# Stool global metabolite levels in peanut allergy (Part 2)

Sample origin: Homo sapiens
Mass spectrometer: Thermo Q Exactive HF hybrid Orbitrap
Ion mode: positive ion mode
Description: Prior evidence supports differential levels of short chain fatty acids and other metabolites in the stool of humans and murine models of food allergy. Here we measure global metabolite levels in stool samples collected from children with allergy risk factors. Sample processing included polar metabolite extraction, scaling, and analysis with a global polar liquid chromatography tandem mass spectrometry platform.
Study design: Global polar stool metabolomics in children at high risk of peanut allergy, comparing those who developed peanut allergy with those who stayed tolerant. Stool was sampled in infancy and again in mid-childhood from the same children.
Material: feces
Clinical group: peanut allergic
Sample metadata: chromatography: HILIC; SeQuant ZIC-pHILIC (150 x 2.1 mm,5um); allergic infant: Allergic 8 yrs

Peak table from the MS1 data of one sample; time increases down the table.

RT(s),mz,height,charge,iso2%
407,132.1024,3.5e5,-,-
407,201.0875,2.8e5,-,-
407,273.1431,2.4e5,1,-
407,166.0356,1.4e5,-,-
407,114.0451,1.3e5,-,-
407,129.0665,1.3e5,-,-
408,236.1119,4.5e5,-,-
408,295.1645,1.9e5,-,-
408,250.1996,1.9e5,-,-
408,295.1663,1.8e5,-,-
408,166.0611,1.8e5,-,-
408,163.0795,1.8e5,-,-
408,258.0963,1.5e5,-,-
408,241.1169,1.5e5,-,-
408,245.0778,1.2e5,-,-
408,113.0352,1.2e5,-,-
410,279.1350,3.7e5,-,-
410,239.0991,3.0e5,-,-
410,118.0652,2.2e5,-,-
410,240.1242,2.2e5,-,-
410,100.1128,1.8e5,-,-
410,192.1238,1.5e5,-,-
410,204.1591,1.0e5,-,-
411,141.0363,5.1e5,-,-
411,204.0869,4.3e5,-,-
411,164.0922,2.0e5,-,-
411,69.0342,1.8e5,-,-
411,152.0380,1.8e5,-,-
411,354.2012,1.6e5,-,-
411,207.1055,1.0e5,-,-
413,220.1187,5.5e5,-,-
413,192.1232,1.7e5,-,-
413,269.1480,1.5e5,-,-
413,161.0925,1.2e5,-,-
413,262.1289,1.2e5,-,-
414,239.1015,3.1e5,-,-
414,234.0781,2.8e5,-,-
414,273.1457,2.6e5,-,-
414,143.1183,2.0e5,-,-
414,214.1078,1.8e5,-,-
